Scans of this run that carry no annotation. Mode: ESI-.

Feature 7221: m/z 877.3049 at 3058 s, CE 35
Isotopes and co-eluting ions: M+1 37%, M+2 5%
257.006   141, 275.180   206, 291.189   105, 309.105   504, 310.186   44, 549.209   36, 567.207   999, 568.318   172, 601.026   85, 601.866   35, 747.205   303, 748.324   93, 859.287   170, 860.249   42

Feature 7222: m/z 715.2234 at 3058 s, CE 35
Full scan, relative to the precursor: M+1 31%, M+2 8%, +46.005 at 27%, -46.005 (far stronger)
403.294   203, 454.135   233, 518.356   264, 543.688   338, 545.607   999, 563.882   557, 567.309   392, 589.225   305, 641.376   470, 668.042   332, 670.448   383, 671.332   558, 672.415   847, 697.433   836

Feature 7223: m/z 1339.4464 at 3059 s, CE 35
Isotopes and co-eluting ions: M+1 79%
674.838   93, 837.456   238, 1016.768   228, 1267.838   660, 1290.693   603, 1293.701   603, 1320.840   999

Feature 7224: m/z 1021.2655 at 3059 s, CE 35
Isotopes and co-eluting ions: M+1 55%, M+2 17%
497.311   436, 561.465   485, 645.413   999, 719.426   375, 858.281   301, 859.522   313, 869.859   391, 890.747   553, 961.342   134, 976.169   153, 977.429   479, 987.701   356, 991.539   443

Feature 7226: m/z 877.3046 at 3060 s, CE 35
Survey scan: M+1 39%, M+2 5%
257.116   102, 275.090   221, 291.203   115, 292.143   31, 308.162   26, 309.196   446, 310.241   53, 567.212   999, 568.257   224, 601.202   61, 747.274   325, 748.220   79, 859.288   231, 860.317   47

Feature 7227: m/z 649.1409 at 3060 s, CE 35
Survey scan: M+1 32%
399.220   183, 458.328   369, 469.230   141, 471.288   194, 472.336   559, 473.272   727, 589.074   157, 607.362   205, 617.367   165, 618.248   209, 627.379   206, 630.123   203, 631.428   999, 633.234   157

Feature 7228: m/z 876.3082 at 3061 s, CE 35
274.084   295, 275.168   317, 291.253   265, 307.362   136, 308.156   504, 309.153   639, 565.576   352, 566.259   990, 567.247   999, 745.267   396, 746.214   601, 831.447   154, 857.290   440, 858.273   419

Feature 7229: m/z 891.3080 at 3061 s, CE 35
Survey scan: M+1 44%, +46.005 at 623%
327.230   30, 337.232   28, 339.146   24, 455.202   22, 485.221   46, 515.137   69, 533.202   84, 545.218   63, 563.262   24, 695.295   999, 696.304   57, 843.091   165, 847.436   22, 873.173   195

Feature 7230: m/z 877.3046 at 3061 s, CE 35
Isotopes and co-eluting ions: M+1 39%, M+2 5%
257.124   127, 275.061   264, 291.164   151, 309.129   569, 310.215   196, 311.097   91, 567.191   531, 568.207   999, 569.325   289, 747.567   88, 748.281   427, 749.293   135, 860.326   299, 861.349   147

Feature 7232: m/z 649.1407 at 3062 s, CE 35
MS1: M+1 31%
295.095   141, 412.202   141, 438.397   91, 439.387   74, 472.343   565, 473.430   999, 487.505   121, 519.708   59, 569.394   194, 588.607   80, 603.992   61, 605.310   232, 631.496   223, 634.272   300

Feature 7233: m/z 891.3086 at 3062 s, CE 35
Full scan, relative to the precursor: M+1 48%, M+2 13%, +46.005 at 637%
337.176   27, 339.152   36, 371.257   22, 485.105   33, 515.172   72, 533.187   87, 545.202   45, 563.265   32, 695.304   999, 696.324   51, 843.098   145, 847.380   20, 873.127   208, 874.291   25

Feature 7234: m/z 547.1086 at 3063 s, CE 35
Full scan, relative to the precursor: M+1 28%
199.109   20, 241.131   50, 253.169   999, 268.958   37, 295.030   104, 385.107   23, 415.454   40, 427.211   36, 457.495   30, 473.490   21, 511.466   65, 529.336   22

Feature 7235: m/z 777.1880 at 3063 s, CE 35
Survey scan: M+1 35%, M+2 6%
733.194   999

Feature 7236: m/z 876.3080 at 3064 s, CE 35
274.214   201, 275.197   206, 291.268   236, 308.178   357, 309.121   434, 565.313   306, 566.282   999, 567.251   880, 599.299   136, 745.293   304, 746.300   630, 831.350   183, 857.417   290, 858.412   336

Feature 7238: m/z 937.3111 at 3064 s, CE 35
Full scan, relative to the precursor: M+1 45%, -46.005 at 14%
547.408   369, 561.079   412, 666.288   186, 711.440   357, 740.222   234, 741.244   999, 758.522   349, 759.198   186, 761.468   245, 775.418   517, 892.146   176, 906.425   535, 907.275   360, 919.289   293

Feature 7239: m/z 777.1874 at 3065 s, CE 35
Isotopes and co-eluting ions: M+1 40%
732.345   55, 733.280   999

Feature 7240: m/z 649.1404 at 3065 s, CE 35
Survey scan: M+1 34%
331.050   338, 419.291   273, 470.092   425, 472.275   646, 473.402   999, 500.738   230, 516.520   314, 589.547   230, 607.407   266, 615.159   326, 616.441   888, 621.631   305, 630.632   557, 631.521   689

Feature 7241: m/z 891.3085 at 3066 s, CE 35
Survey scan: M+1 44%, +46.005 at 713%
327.246   27, 337.215   29, 339.344   28, 371.235   25, 455.136   23, 485.185   35, 515.265   64, 533.182   87, 545.322   43, 695.312   999, 696.298   69, 843.048   141, 873.185   282, 874.294   33

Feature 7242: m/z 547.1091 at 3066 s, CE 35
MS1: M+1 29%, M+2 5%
253.133   999, 295.159   197, 503.219   21, 529.314   33

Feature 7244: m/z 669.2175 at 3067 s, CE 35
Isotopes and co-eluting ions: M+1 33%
280.136   37, 295.225   76, 296.188   41, 309.100   109, 311.139   999, 313.214   99, 324.191   98, 325.226   131, 327.162   219, 339.133   333, 609.370   44, 621.340   55, 639.259   159, 651.270   154

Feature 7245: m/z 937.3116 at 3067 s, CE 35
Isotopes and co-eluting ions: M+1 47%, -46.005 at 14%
341.127   356, 644.580   406, 683.507   233, 711.340   252, 740.350   405, 757.961   209, 775.375   512, 853.971   422, 863.376   210, 893.688   351, 907.170   533, 909.079   241, 916.577   477, 919.252   999

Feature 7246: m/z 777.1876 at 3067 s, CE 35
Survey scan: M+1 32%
733.257   999

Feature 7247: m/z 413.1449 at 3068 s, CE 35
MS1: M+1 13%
179.043   89, 194.108   149, 209.063   999

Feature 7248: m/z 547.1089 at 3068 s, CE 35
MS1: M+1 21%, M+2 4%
253.060   999, 295.021   69, 415.244   24, 528.737   22

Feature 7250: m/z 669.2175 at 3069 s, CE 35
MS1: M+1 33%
295.181   69, 296.272   36, 309.146   83, 311.044   999, 313.165   79, 324.153   81, 325.180   117, 327.251   194, 339.245   258, 609.364   66, 621.303   49, 639.400   170, 651.341   131, 654.305   25

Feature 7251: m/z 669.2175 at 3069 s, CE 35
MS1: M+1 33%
295.170   93, 309.351   109, 311.144   999, 312.153   158, 313.168   100, 324.187   80, 325.165   134, 327.147   210, 339.177   276, 340.218   65, 609.304   58, 639.322   169, 640.443   53, 651.290   154

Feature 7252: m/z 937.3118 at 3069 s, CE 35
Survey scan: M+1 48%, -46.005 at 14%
567.332   126, 664.432   152, 740.404   180, 741.345   404, 755.381   264, 758.475   205, 787.664   195, 841.540   266, 842.865   157, 893.358   185, 905.546   181, 907.443   402, 919.095   999, 919.940   251

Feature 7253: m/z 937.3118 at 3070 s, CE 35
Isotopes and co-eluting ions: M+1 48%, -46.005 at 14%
521.329   280, 546.353   466, 547.395   215, 626.297   254, 683.111   374, 741.338   322, 742.089   341, 751.180   225, 761.963   535, 894.664   201, 908.461   759, 918.784   344, 919.491   249, 920.245   999

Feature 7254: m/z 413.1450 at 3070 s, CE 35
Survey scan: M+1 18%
179.001   83, 194.065   173, 209.117   999

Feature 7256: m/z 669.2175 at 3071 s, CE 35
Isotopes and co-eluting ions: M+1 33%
280.203   32, 295.200   92, 309.050   101, 311.150   999, 312.221   27, 313.172   105, 324.177   77, 325.242   145, 327.248   205, 339.219   278, 609.410   41, 621.279   52, 639.286   161, 651.425   134

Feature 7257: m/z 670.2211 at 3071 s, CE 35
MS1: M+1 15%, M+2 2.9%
295.172   94, 309.244   87, 310.331   59, 311.162   999, 312.180   193, 313.226   105, 324.267   74, 325.184   145, 327.199   172, 339.210   266, 340.260   92, 639.274   119, 640.432   74, 651.301   146

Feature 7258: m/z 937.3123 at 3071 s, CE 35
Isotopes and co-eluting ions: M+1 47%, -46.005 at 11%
435.121   140, 547.052   204, 695.346   155, 728.401   144, 741.391   236, 742.499   237, 761.415   137, 770.604   255, 790.642   221, 852.234   154, 893.892   197, 906.136   139, 907.185   157, 920.301   999

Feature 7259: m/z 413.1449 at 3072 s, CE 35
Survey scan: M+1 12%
179.138   77, 194.027   176, 209.062   999

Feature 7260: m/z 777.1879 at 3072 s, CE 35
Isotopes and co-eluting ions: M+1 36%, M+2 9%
733.223   527, 734.295   999, 759.183   20

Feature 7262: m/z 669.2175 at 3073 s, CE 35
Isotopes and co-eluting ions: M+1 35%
295.129   62, 309.141   87, 311.089   999, 312.178   170, 313.188   91, 324.109   71, 325.138   142, 327.207   163, 339.171   219, 340.136   62, 639.273   127, 640.347   57, 651.278   116, 652.327   67

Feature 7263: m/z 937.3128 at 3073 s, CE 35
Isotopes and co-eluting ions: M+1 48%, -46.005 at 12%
365.678   407, 459.317   374, 491.169   396, 498.561   343, 600.052   538, 742.465   450, 766.377   554, 789.501   359, 849.708   380, 894.404   630, 906.079   403, 907.536   999, 919.753   698, 920.397   366

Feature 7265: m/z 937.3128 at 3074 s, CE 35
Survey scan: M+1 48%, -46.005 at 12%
631.288   847, 663.360   801, 691.415   999, 763.870   699, 839.675   634, 877.649   523, 891.321   772, 895.073   755, 907.441   650, 909.282   638, 919.430   932, 920.340   561, 921.353   588, 924.549   638

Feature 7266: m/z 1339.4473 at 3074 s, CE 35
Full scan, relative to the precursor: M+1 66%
717.084   679, 979.505   533, 1189.376   999

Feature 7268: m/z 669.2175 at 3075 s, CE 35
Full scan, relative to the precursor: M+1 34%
311.167   999, 312.124   636, 313.143   226, 314.292   102, 325.249   157, 326.158   99, 327.179   147, 328.281   153, 339.190   194, 340.175   245, 640.266   231, 641.413   89, 652.238   213, 653.344   101

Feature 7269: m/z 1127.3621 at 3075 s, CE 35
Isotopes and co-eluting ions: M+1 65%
521.608   152, 543.169   335, 545.443   382, 619.564   181, 763.083   149, 833.206   215, 909.608   316, 933.178   984, 935.525   295, 985.262   550, 991.377   199, 1079.477   999, 1095.778   361, 1109.361   999

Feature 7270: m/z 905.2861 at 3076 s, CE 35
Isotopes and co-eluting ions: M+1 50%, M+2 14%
517.313   89, 547.332   45, 709.280   45, 875.352   999, 887.391   62

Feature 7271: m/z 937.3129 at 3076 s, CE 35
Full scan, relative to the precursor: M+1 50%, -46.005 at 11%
513.266   374, 663.575   614, 691.252   382, 713.466   560, 740.212   406, 743.154   733, 752.782   344, 809.406   389, 892.633   845, 895.245   999, 909.343   948, 917.156   459, 920.448   930, 921.476   888

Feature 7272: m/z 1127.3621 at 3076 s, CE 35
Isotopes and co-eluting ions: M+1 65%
521.390   321, 721.442   305, 862.386   340, 901.476   299, 904.258   341, 930.624   323, 931.392   224, 950.799   429, 1079.227   746, 1091.456   260, 1092.564   248, 1098.110   223, 1109.542   654, 1110.566   999

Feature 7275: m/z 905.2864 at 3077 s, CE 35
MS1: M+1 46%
517.256   76, 547.321   39, 709.348   59, 857.304   23, 875.430   999, 887.333   60

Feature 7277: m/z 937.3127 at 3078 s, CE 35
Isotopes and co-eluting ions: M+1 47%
338.999   407, 463.303   327, 628.972   236, 669.489   397, 743.197   239, 765.984   372, 809.110   301, 821.783   210, 842.635   557, 853.410   289, 895.280   708, 905.088   452, 909.275   199, 921.474   999

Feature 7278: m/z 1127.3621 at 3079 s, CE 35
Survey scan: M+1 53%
721.636   352, 736.365   552, 792.473   241, 890.498   335, 904.423   545, 914.358   291, 946.379   615, 985.419   316, 1010.427   746, 1061.824   823, 1062.610   414, 1079.287   504, 1109.532   657, 1110.342   999

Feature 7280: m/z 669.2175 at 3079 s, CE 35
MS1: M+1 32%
295.143   84, 296.179   100, 310.281   135, 311.145   999, 312.158   720, 313.112   212, 325.190   150, 326.247   148, 327.231   134, 328.207   167, 339.170   180, 340.202   281, 640.295   244, 652.308   213

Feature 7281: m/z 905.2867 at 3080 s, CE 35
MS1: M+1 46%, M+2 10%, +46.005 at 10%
517.272   78, 547.296   43, 709.328   52, 875.360   999, 887.437   66

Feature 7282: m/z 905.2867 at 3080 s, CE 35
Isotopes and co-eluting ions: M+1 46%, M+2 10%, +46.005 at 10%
517.259   98, 547.323   49, 709.318   61, 857.265   29, 875.374   999, 876.378   416, 887.364   63, 888.348   25

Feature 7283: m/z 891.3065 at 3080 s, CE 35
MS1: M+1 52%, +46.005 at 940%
337.236   33, 339.148   21, 371.124   51, 413.230   35, 455.087   43, 515.128   201, 533.241   85, 581.331   23, 695.295   999, 843.198   43, 846.340   67, 847.456   42, 872.531   209, 873.351   687

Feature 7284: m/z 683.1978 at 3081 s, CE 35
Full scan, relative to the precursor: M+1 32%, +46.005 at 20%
294.201   72, 297.102   104, 309.250   86, 311.146   631, 327.086   100, 338.263   250, 339.195   75, 341.204   371, 353.175   999, 609.428   171, 621.245   70, 639.404   771, 653.211   100, 665.298   273

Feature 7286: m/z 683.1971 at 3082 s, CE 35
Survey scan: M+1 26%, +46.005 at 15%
279.036   62, 294.182   71, 297.202   82, 309.236   98, 311.198   679, 323.196   97, 327.243   122, 338.236   180, 339.246   87, 341.193   352, 353.230   999, 609.394   190, 639.309   547, 665.288   266

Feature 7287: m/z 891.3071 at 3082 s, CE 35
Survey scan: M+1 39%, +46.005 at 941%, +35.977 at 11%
337.062   27, 371.048   21, 413.441   25, 455.288   45, 515.310   134, 533.201   33, 695.364   999, 843.136   60, 846.245   59, 847.315   33, 872.514   162, 873.289   675

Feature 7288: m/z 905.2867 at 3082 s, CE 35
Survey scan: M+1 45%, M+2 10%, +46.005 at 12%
517.258   90, 547.307   57, 709.326   76, 857.291   21, 875.407   999, 876.376   453, 887.380   63, 888.419   34

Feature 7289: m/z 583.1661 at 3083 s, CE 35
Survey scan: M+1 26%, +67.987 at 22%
198.971   115, 255.114   261, 358.979   177, 383.171   999, 458.975   178, 497.225   118, 505.419   231, 521.387   149, 538.426   214, 539.204   386, 547.206   235, 553.509   449, 563.311   202, 565.313   677

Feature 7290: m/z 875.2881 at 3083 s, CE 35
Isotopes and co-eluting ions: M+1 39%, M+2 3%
274.933   220, 307.075   102, 309.193   248, 564.568   99, 565.372   155, 567.461   404, 598.458   204, 599.248   999, 744.510   277, 745.342   555, 831.442   102, 845.445   168, 856.308   183, 857.279   618

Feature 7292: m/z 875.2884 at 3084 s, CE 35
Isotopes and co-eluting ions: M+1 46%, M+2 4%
257.027   98, 275.129   210, 309.204   196, 565.265   204, 567.304   423, 598.383   220, 599.251   999, 744.414   277, 745.393   682, 830.346   134, 831.325   119, 845.503   124, 856.247   267, 857.420   521

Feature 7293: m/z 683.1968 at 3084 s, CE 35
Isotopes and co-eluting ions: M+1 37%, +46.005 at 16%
279.209   66, 297.255   88, 309.264   87, 311.115   682, 323.207   64, 327.284   85, 338.130   191, 339.283   87, 341.262   383, 353.232   999, 609.306   175, 639.378   782, 653.327   99, 665.419   201

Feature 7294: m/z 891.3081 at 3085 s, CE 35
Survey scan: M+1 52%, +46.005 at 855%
327.242   35, 357.136   22, 371.207   24, 515.191   97, 533.274   66, 545.008   29, 695.369   999, 842.992   52, 846.294   30, 847.274   79, 873.076   827

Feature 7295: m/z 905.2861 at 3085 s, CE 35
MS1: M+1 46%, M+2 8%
517.202   86, 518.297   34, 547.290   57, 665.345   22, 709.284   101, 710.256   26, 857.265   25, 875.347   999, 876.336   537, 887.353   59, 888.471   41

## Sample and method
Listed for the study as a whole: Petroselinum crispum, blank sample
MS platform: LTQ-FT (Thermo Fisher Scientific)
This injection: tissue: root; cultivar: Paramount; organism: Petroselinum crispum; treatment: cultivation shelf grown, 15N labeled
Study: LC-MS analysis of parsley
Accession: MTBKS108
